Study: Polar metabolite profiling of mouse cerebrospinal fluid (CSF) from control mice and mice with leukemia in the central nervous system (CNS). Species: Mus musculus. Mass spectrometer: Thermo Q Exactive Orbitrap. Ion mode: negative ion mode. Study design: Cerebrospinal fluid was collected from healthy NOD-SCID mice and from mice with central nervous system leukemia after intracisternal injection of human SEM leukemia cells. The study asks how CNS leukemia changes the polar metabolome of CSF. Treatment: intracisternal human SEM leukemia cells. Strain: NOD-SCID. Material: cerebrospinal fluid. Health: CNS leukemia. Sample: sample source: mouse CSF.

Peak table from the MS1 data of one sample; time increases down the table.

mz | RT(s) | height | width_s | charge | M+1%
89.024 | 5 | 2.8e6 | 24 | - | -
120.067 | 14 | 1.8e6 | 9 | - | -
123.902 | 21 | 8.2e5 | 96 | - | -
80.965 | 29 | 1.6e6 | 27 | - | -
120.067 | 30 | 1.6e6 | 19 | - | -
75.009 | 32 | 1.4e6 | 46 | - | -
89.024 | 33 | 2.6e6 | 30 | - | -
88.004 | 42 | 8.6e5 | 42 | - | -
88.988 | 42 | 7.4e5 | 71 | - | -
123.056 | 48 | 9.7e5 | 64 | - | -
80.965 | 50 | 1.6e6 | 35 | - | -
124.040 | 81 | 9.1e5 | 11 | - | -
117.019 | 85 | 1.8e6 | 11 | - | -
128.035 | 93 | 2.8e6 | 32 | - | -
129.019 | 93 | 2.2e6 | 73 | - | -
120.067 | 93 | 1.5e6 | 72 | - | -
80.965 | 94 | 1.4e6 | 31 | - | -
165.041 | 101 | 8.8e5 | 11 | - | -
318.980 | 102 | 9.0e5 | 8 | - | -
362.971 | 102 | 8.7e5 | 6 | - | -
111.009 | 102 | 5.5e5 | 11 | - | -
313.165 | 104 | 1.1e6 | 8 | 1 | 21
312.973 | 104 | 5.5e5 | 5 | - | -
690.159 | 105 | 8.9e5 | 9 | - | -
516.030 | 105 | 6.8e5 | 11 | - | -
325.185 | 106 | 4.4e6 | 13 | 1 | 21
736.179 | 106 | 4.4e6 | 11 | - | -
723.159 | 106 | 2.9e6 | 11 | - | -
375.250 | 106 | 2.1e6 | 16 | - | -
299.149 | 106 | 1.6e6 | 10 | - | -
268.983 | 106 | 1.1e6 | 5 | - | -
336.012 | 106 | 9.9e5 | 11 | - | -
317.143 | 106 | 8.1e5 | 9 | - | -
299.159 | 106 | 7.6e5 | 11 | - | -
485.992 | 106 | 7.3e5 | 19 | - | -
437.953 | 106 | 7.1e5 | 6 | - | -
643.954 | 106 | 6.5e5 | 5 | - | -
859.967 | 106 | 5.7e5 | 6 | - | -
168.984 | 106 | 5.5e5 | 5 | - | -
671.985 | 106 | 5.1e5 | 5 | - | -
80.131 | 106 | 4.7e5 | 10 | - | -
138.002 | 106 | 4.4e5 | 8 | - | -
689.156 | 107 | 2.7e6 | 10 | - | -
615.923 | 107 | 8.3e5 | 4 | - | -
278.983 | 107 | 4.5e5 | 6 | - | -
265.148 | 107 | 4.0e6 | 10 | 1 | 19
280.952 | 107 | 2.8e6 | 8 | - | -
422.958 | 107 | 2.7e6 | 13 | - | -
378.975 | 107 | 2.0e6 | 14 | - | -
427.000 | 107 | 1.9e6 | 14 | - | -
737.175 | 107 | 1.8e6 | 10 | - | -
305.019 | 107 | 1.7e6 | 9 | - | -
229.017 | 107 | 1.4e6 | 12 | - | -
749.193 | 107 | 1.3e6 | 13 | - | -
351.005 | 107 | 1.3e6 | 7 | - | -
423.224 | 107 | 1.2e6 | 9 | - | -
154.996 | 107 | 1.2e6 | 16 | - | -
154.003 | 107 | 1.2e6 | 14 | - | -
218.986 | 107 | 1.2e6 | 6 | - | -
383.008 | 107 | 1.1e6 | 14 | - | -
309.153 | 107 | 1.1e6 | 9 | - | -
237.117 | 107 | 1.1e6 | 3 | - | -
295.138 | 107 | 9.2e5 | 8 | - | -
379.047 | 107 | 8.8e5 | 6 | - | -
283.138 | 107 | 8.4e5 | 7 | - | -
230.994 | 107 | 6.3e5 | 6 | - | -
225.010 | 107 | 4.8e5 | 4 | - | -
413.197 | 108 | 8.4e5 | 16 | - | -
309.985 | 108 | 6.9e5 | 12 | - | -
180.013 | 109 | 3.4e6 | 14 | - | -
455.972 | 109 | 3.3e6 | 14 | - | -
228.022 | 109 | 2.3e6 | 13 | - | -
336.021 | 109 | 1.9e6 | 8 | - | -
426.988 | 109 | 1.7e6 | 11 | - | -
279.124 | 109 | 1.5e6 | 13 | - | -
168.966 | 109 | 1.4e6 | 14 | - | -
305.975 | 109 | 1.4e6 | 7 | - | -
337.013 | 109 | 1.4e6 | 11 | - | -
266.032 | 109 | 1.3e6 | 13 | - | -
416.948 | 109 | 1.2e6 | 13 | - | -
107.991 | 109 | 1.2e6 | 13 | - | -
423.970 | 109 | 1.1e6 | 8 | - | -
223.101 | 109 | 1.0e6 | 4 | - | -
88.004 | 109 | 9.3e5 | 121 | - | -
346.033 | 109 | 8.2e5 | 9 | - | -
156.996 | 109 | 7.7e5 | 9 | - | -
308.990 | 109 | 7.7e5 | 8 | - | -
181.992 | 109 | 7.6e5 | 19 | - | -
277.991 | 109 | 7.4e5 | 8 | - | -
94.337 | 109 | 7.3e5 | 9 | - | -
135.986 | 109 | 7.3e5 | 8 | - | -
693.139 | 109 | 7.0e5 | 11 | - | -
225.927 | 109 | 6.3e5 | 6 | - | -
257.982 | 109 | 5.7e5 | 5 | - | -
486.940 | 109 | 5.0e5 | 13 | - | -
277.975 | 109 | 4.6e5 | 6 | - | -
363.978 | 110 | 1.1e6 | 13 | - | -
410.979 | 110 | 1.1e6 | 14 | - | -
275.980 | 110 | 5.2e6 | 12 | - | -
335.009 | 110 | 4.9e6 | 12 | - | -
276.988 | 110 | 4.7e6 | 11 | - | -
94.113 | 110 | 3.9e6 | 11 | - | -
391.025 | 110 | 3.5e6 | 10 | - | -
224.002 | 110 | 3.0e6 | 8 | - | -
878.977 | 110 | 2.9e6 | 13 | 1 | 49
815.032 | 110 | 2.9e6 | 9 | 1 | 28
260.993 | 110 | 2.5e6 | 9 | - | -
94.226 | 110 | 2.4e6 | 11 | - | -
832.988 | 110 | 2.4e6 | 9 | - | -
456.964 | 110 | 2.3e6 | 9 | - | -
506.979 | 110 | 2.1e6 | 17 | - | -
105.751 | 110 | 2.0e6 | 13 | - | -
868.987 | 110 | 2.0e6 | 14 | - | -
422.766 | 110 | 1.9e6 | 6 | - | -
633.091 | 110 | 1.8e6 | 5 | - | -
382.998 | 110 | 1.7e6 | 9 | - | -
185.969 | 110 | 1.6e6 | 19 | - | -
209.085 | 110 | 1.5e6 | 8 | - | -
798.253 | 110 | 1.5e6 | 13 | - | -
94.753 | 110 | 1.4e6 | 13 | - | -
421.038 | 110 | 1.4e6 | 11 | - | -
179.017 | 110 | 1.3e6 | 11 | - | -
388.061 | 110 | 1.2e6 | 9 | - | -
94.224 | 110 | 1.2e6 | 11 | - | -
151.981 | 110 | 1.2e6 | 16 | - | -
122.991 | 110 | 1.2e6 | 19 | - | -
269.131 | 110 | 1.1e6 | 11 | - | -
423.235 | 110 | 1.0e6 | 9 | - | -
289.980 | 110 | 9.6e5 | 6 | - | -
341.061 | 110 | 8.6e5 | 9 | - | -
94.334 | 110 | 8.3e5 | 13 | - | -
373.992 | 110 | 7.8e5 | 9 | - | -
164.018 | 110 | 6.7e5 | 6 | - | -
647.107 | 110 | 5.9e5 | 11 | - | -
91.700 | 110 | 5.7e5 | 14 | - | -
316.011 | 110 | 4.8e5 | 4 | - | -
694.142 | 110 | 4.6e5 | 5 | - | -
259.985 | 112 | 1.4e6 | 8 | - | -
267.025 | 112 | 5.9e5 | 9 | - | -
309.171 | 112 | 2.7e6 | 10 | - | -
123.999 | 112 | 2.2e6 | 19 | - | -
698.011 | 112 | 1.3e6 | 6 | - | -
852.004 | 112 | 1.2e6 | 11 | - | -
290.990 | 112 | 1.1e6 | 11 | - | -
210.041 | 112 | 9.7e5 | 33 | - | -
239.129 | 112 | 8.5e5 | 6 | - | -
392.028 | 112 | 8.3e5 | 9 | - | -
239.060 | 112 | 8.0e5 | 14 | - | -
108.004 | 112 | 7.6e5 | 13 | - | -
306.027 | 112 | 6.0e5 | 11 | - | -
275.006 | 112 | 5.6e5 | 7 | - | -
422.030 | 112 | 4.5e5 | 3 | - | -
212.002 | 114 | 1.8e6 | 14 | - | -
226.029 | 114 | 1.4e6 | 5 | - | -
226.009 | 114 | 1.2e6 | 9 | - | -
273.478 | 114 | 9.7e5 | 2 | - | -
168.989 | 114 | 8.6e5 | 8 | - | -
229.987 | 114 | 7.7e5 | 3 | - | -
619.076 | 114 | 6.4e5 | 8 | - | -
617.096 | 114 | 6.2e5 | 3 | - | -
619.977 | 114 | 6.1e5 | 12 | - | -
154.985 | 114 | 5.7e5 | 8 | - | -
130.051 | 114 | 5.6e5 | 61 | - | -
352.982 | 115 | 1.7e6 | 14 | - | -
257.990 | 115 | 1.6e6 | 17 | - | -
195.070 | 115 | 1.1e6 | 13 | - | -
199.170 | 115 | 1.0e6 | 11 | - | -
223.134 | 115 | 8.1e5 | 9 | - | -
354.102 | 115 | 6.8e5 | 5 | - | -
257.982 | 115 | 6.0e5 | 5 | - | -
310.174 | 115 | 5.2e5 | 8 | - | -
233.155 | 115 | 5.0e5 | 6 | - | -
393.023 | 116 | 4.3e6 | 14 | - | -
456.975 | 116 | 2.6e6 | 9 | - | -
269.140 | 116 | 9.0e5 | 13 | - | -
251.483 | 116 | 8.2e5 | 8 | - | -
503.973 | 117 | 2.4e6 | 11 | 1 | 24
349.978 | 117 | 1.9e6 | 11 | - | -
458.970 | 117 | 1.5e6 | 8 | - | -
185.155 | 117 | 1.5e6 | 11 | - | -
583.931 | 117 | 1.4e6 | 11 | 1 | 23
332.975 | 117 | 9.9e5 | 8 | - | -
375.997 | 117 | 6.7e5 | 8 | - | -
239.096 | 117 | 6.6e5 | 11 | - | -
249.150 | 117 | 5.3e5 | 7 | - | -
272.096 | 118 | 1.5e6 | 8 | - | -
551.956 | 118 | 1.2e6 | 14 | 1 | 56
350.985 | 118 | 2.9e6 | 13 | - | -
376.974 | 118 | 1.7e6 | 10 | - | -
296.036 | 118 | 1.4e6 | 8 | - | -
332.984 | 118 | 1.2e6 | 10 | - | -
211.134 | 118 | 7.2e5 | 8 | - | -
605.059 | 119 | 6.3e5 | 8 | 1 | 37
165.041 | 120 | 5.1e6 | 10 | - | -
302.061 | 120 | 5.0e6 | 12 | 1 | 14
230.997 | 120 | 4.6e6 | 7 | 1 | 9
425.004 | 120 | 3.0e6 | 3 | - | -
639.901 | 120 | 2.1e6 | 13 | 1 | 23
770.059 | 120 | 1.9e6 | 8 | - | -
454.986 | 120 | 1.8e6 | 8 | 1 | 16
138.002 | 120 | 1.4e6 | 11 | - | -
181.054 | 120 | 1.1e6 | 10 | - | -
172.143 | 120 | 1.0e6 | 11 | - | -
123.015 | 120 | 5.9e5 | 10 | - | -
209.095 | 120 | 5.2e5 | 8 | - | -
515.992 | 120 | 5.1e5 | 14 | - | -
166.040 | 120 | 5.1e5 | 6 | - | -
477.081 | 120 | 4.9e5 | 8 | - | -
354.962 | 121 | 4.3e6 | 10 | 1 | 16
575.950 | 121 | 1.9e6 | 11 | 1 | 28
591.945 | 121 | 1.8e6 | 10 | 1 | 24
244.029 | 121 | 8.1e5 | 5 | - | -
778.971 | 121 | 8.1e5 | 8 | - | -
175.088 | 121 | 6.6e5 | 13 | - | -
250.064 | 121 | 6.5e5 | 13 | - | -
123.902 | 121 | 6.0e5 | 37 | - | -
449.049 | 121 | 5.5e5 | 13 | - | -
194.046 | 121 | 5.0e5 | 10 | - | -
780.968 | 121 | 4.8e5 | 5 | - | -
591.043 | 123 | 6.4e5 | 6 | 1 | 24
167.038 | 123 | 1.3e6 | 14 | - | -
212.012 | 123 | 1.3e6 | 10 | - | -
279.045 | 123 | 6.5e5 | 7 | - | -
472.979 | 123 | 5.2e5 | 10 | - | -
443.172 | 124 | 1.4e6 | 10 | 1 | 30
80.965 | 125 | 1.7e6 | 124 | - | -
389.128 | 125 | 6.8e5 | 7 | 1 | 27
344.027 | 125 | 6.0e5 | 8 | - | -
682.016 | 126 | 3.1e6 | 5 | 1 | 30
138.020 | 126 | 5.5e6 | 19 | - | -
242.176 | 126 | 3.8e6 | 5 | 1 | 12
185.987 | 126 | 3.4e6 | 8 | - | -
208.044 | 126 | 2.7e6 | 8 | - | -
517.023 | 126 | 1.6e6 | 5 | 1 | 21
154.981 | 126 | 7.1e5 | 8 | - | -
272.062 | 126 | 6.9e5 | 7 | - | -
255.045 | 126 | 5.9e5 | 6 | - | -
211.025 | 126 | 4.8e5 | 11 | - | -
139.994 | 126 | 4.6e5 | 8 | - | -
260.004 | 126 | 4.5e5 | 5 | - | -
390.041 | 127 | 1.4e6 | 7 | 1 | 23
197.996 | 128 | 2.5e6 | 6 | - | -
517.990 | 128 | 2.2e6 | 14 | 1 | 22
275.136 | 128 | 1.4e6 | 6 | 1 | 10
209.009 | 128 | 1.1e6 | 11 | - | -
259.011 | 128 | 9.0e5 | 6 | - | -
180.030 | 128 | 8.9e5 | 11 | - | -
321.001 | 128 | 8.8e5 | 22 | - | -
277.581 | 128 | 8.3e5 | 6 | - | -
195.030 | 128 | 7.4e5 | 6 | - | -
393.982 | 128 | 7.0e5 | 8 | - | -
199.994 | 128 | 6.7e5 | 6 | - | -
289.932 | 128 | 5.5e5 | 6 | - | -
697.216 | 129 | 2.1e6 | 6 | 1 | 34
246.039 | 129 | 1.2e6 | 5 | - | -
481.998 | 129 | 1.1e6 | 6 | 1 | 19
312.055 | 129 | 9.3e5 | 8 | 1 | 33
348.605 | 129 | 7.9e5 | 5 | - | -
561.971 | 129 | 6.3e5 | 16 | 1 | 31
304.113 | 129 | 5.0e6 | 5 | 1 | 15
299.041 | 129 | 3.0e6 | 13 | 1 | 14
646.988 | 129 | 2.1e6 | 6 | - | -
285.126 | 129 | 1.2e6 | 5 | - | -
237.125 | 129 | 1.1e6 | 17 | - | -
171.103 | 129 | 8.5e5 | 10 | - | -
300.182 | 129 | 6.8e5 | 5 | - | -
258.120 | 129 | 5.6e5 | 6 | - | -
496.068 | 129 | 5.3e5 | 5 | - | -
221.126 | 129 | 4.8e5 | 8 | - | -
513.994 | 129 | 4.7e5 | 5 | - | -
241.145 | 129 | 4.5e5 | 5 | - | -
394.118 | 131 | 2.4e6 | 6 | 1 | 20
661.058 | 131 | 5.6e6 | 5 | 1 | 31
115.077 | 131 | 3.6e6 | 24 | - | -
577.028 | 131 | 7.1e5 | 5 | 1 | 27
647.991 | 131 | 6.5e5 | 6 | - | -
421.018 | 131 | 6.4e5 | 7 | - | -
157.087 | 131 | 4.6e5 | 6 | - | -
207.041 | 133 | 5.4e5 | 14 | - | -
197.009 | 134 | 1.7e6 | 11 | - | -
135.051 | 134 | 1.6e6 | 6 | - | -
170.979 | 134 | 1.3e6 | 14 | - | -
334.051 | 134 | 4.9e5 | 24 | - | -
185.028 | 136 | 2.9e6 | 22 | - | -
129.056 | 136 | 2.9e6 | 11 | - | -
331.973 | 136 | 1.5e6 | 19 | - | -
155.019 | 136 | 8.0e5 | 13 | - | -
570.034 | 136 | 5.9e5 | 16 | - | -
208.025 | 137 | 1.2e6 | 13 | - | -
135.064 | 137 | 9.5e5 | 8 | - | -
154.026 | 137 | 7.1e5 | 14 | - | -
135.099 | 137 | 6.2e5 | 6 | - | -
391.082 | 139 | 9.9e5 | 10 | - | -
200.002 | 139 | 6.6e5 | 18 | - | -
163.025 | 139 | 4.9e5 | 96 | - | -
239.020 | 139 | 4.7e5 | 12 | - | -
238.055 | 141 | 4.7e6 | 28 | 1 | 9
497.093 | 141 | 2.0e6 | 28 | - | -
135.061 | 141 | 1.9e6 | 6 | - | -
259.034 | 141 | 1.5e6 | 29 | - | -
491.106 | 141 | 1.4e6 | 26 | - | -
229.023 | 141 | 6.3e5 | 27 | - | -
197.049 | 141 | 5.9e5 | 19 | - | -
757.139 | 141 | 5.7e5 | 19 | - | -
121.077 | 141 | 5.0e5 | 22 | - | -
126.996 | 142 | 8.3e5 | 18 | - | -
155.986 | 144 | 5.3e6 | 18 | - | -
133.041 | 144 | 2.6e6 | 16 | - | -
135.062 | 144 | 2.1e6 | 24 | - | -
157.983 | 144 | 1.8e6 | 16 | - | -
140.035 | 144 | 9.2e5 | 34 | - | -
135.098 | 144 | 8.2e5 | 11 | - | -
477.117 | 144 | 7.6e5 | 24 | - | -
125.988 | 144 | 6.3e5 | 18 | - | -
336.978 | 144 | 5.4e5 | 16 | - | -
285.026 | 144 | 5.2e5 | 17 | 1 | 6
135.051 | 145 | 1.8e6 | 6 | - | -
199.976 | 145 | 1.4e6 | 18 | - | -
120.067 | 145 | 1.1e6 | 6 | - | -
201.973 | 145 | 6.8e5 | 14 | - | -
112.986 | 145 | 6.0e5 | 14 | - | -
238.064 | 145 | 5.0e5 | 13 | - | -
156.989 | 145 | 4.6e5 | 13 | - | -
197.013 | 145 | 4.5e5 | 11 | - | -
135.051 | 147 | 2.0e6 | 16 | - | -
193.025 | 147 | 1.5e6 | 14 | - | -
106.017 | 147 | 9.6e5 | 30 | - | -
135.065 | 147 | 9.0e5 | 10 | - | -
152.036 | 147 | 7.5e5 | 42 | - | -
137.061 | 147 | 7.4e5 | 27 | - | -
134.049 | 147 | 7.4e5 | 8 | - | -
236.049 | 147 | 6.7e5 | 13 | - | -
117.046 | 147 | 6.0e5 | 30 | - | -
145.077 | 147 | 5.3e5 | 18 | - | -
106.023 | 147 | 5.0e5 | 86 | - | -
369.047 | 149 | 3.6e6 | 21 | - | -
167.046 | 149 | 2.5e6 | 29 | - | -
136.054 | 149 | 2.5e6 | 32 | - | -
253.047 | 149 | 2.1e6 | 28 | - | -
137.036 | 149 | 1.8e6 | 54 | - | -
122.025 | 149 | 1.3e6 | 67 | - | -
119.062 | 149 | 1.2e6 | 16 | - | -
150.043 | 149 | 1.2e6 | 27 | - | -
393.050 | 149 | 9.7e5 | 27 | - | -
152.055 | 149 | 7.6e5 | 29 | - | -
123.010 | 149 | 6.0e5 | 5 | - | -
196.025 | 149 | 5.0e5 | 27 | - | -
168.013 | 149 | 4.7e5 | 27 | - | -
113.024 | 150 | 3.6e6 | 6 | - | -
122.044 | 150 | 1.9e6 | 26 | - | -
148.060 | 150 | 1.0e6 | 13 | - | -
112.040 | 150 | 1.0e6 | 27 | - | -
178.983 | 150 | 9.2e5 | 24 | - | -
139.051 | 150 | 8.4e5 | 32 | - | -
108.065 | 150 | 5.7e5 | 32 | - | -
199.007 | 150 | 5.6e5 | 18 | - | -
172.991 | 152 | 2.3e6 | 11 | - | -
109.041 | 152 | 1.7e6 | 105 | - | -
105.046 | 152 | 1.2e6 | 30 | - | -
137.063 | 152 | 8.9e5 | 34 | - | -
269.040 | 152 | 6.9e5 | 3 | - | -
95.025 | 152 | 6.1e5 | 30 | - | -
370.050 | 152 | 5.6e5 | 20 | - | -
133.041 | 153 | 3.5e6 | 18 | 1 | 8
135.062 | 153 | 2.5e6 | 14 | - | -
151.040 | 153 | 1.6e6 | 13 | - | -
362.994 | 153 | 1.6e6 | 16 | - | -
163.051 | 153 | 1.3e6 | 51 | - | -
134.049 | 153 | 1.0e6 | 6 | - | -
135.014 | 153 | 8.8e5 | 29 | - | -
172.025 | 153 | 7.3e5 | 11 | - | -
477.036 | 153 | 5.7e5 | 24 | - | -
93.046 | 153 | 5.6e5 | 35 | - | -
172.052 | 153 | 5.6e5 | 21 | - | -
111.056 | 153 | 5.5e5 | 30 | - | -
545.974 | 153 | 4.7e5 | 21 | - | -
317.052 | 155 | 2.0e6 | 20 | - | -
135.052 | 155 | 1.5e6 | 6 | - | -
108.046 | 155 | 9.4e5 | 34 | - | -
329.052 | 155 | 8.3e5 | 21 | - | -
135.099 | 155 | 8.2e5 | 11 | - | -
94.030 | 155 | 5.6e5 | 32 | - | -
91.022 | 157 | 2.8e6 | 13 | - | -
135.063 | 157 | 1.7e6 | 19 | - | -
171.012 | 157 | 1.5e6 | 14 | - | -
88.988 | 158 | 7.4e5 | 108 | - | -
129.019 | 160 | 3.4e6 | 30 | - | -
483.023 | 160 | 8.4e5 | 24 | - | -
180.996 | 160 | 6.5e5 | 76 | - | -
228.051 | 160 | 6.3e5 | 19 | - | -
515.982 | 161 | 2.7e6 | 39 | 1 | 24
381.982 | 161 | 2.1e6 | 13 | 1 | 14
225.041 | 161 | 1.8e6 | 12 | - | -
107.991 | 161 | 1.0e6 | 22 | - | -
121.983 | 161 | 8.6e5 | 65 | - | -
182.987 | 161 | 5.2e5 | 13 | - | -
240.052 | 161 | 5.0e5 | 38 | - | -
162.993 | 161 | 4.5e5 | 19 | - | -
278.013 | 161 | 4.5e5 | 10 | - | -
398.970 | 161 | 4.4e5 | 16 | - | -
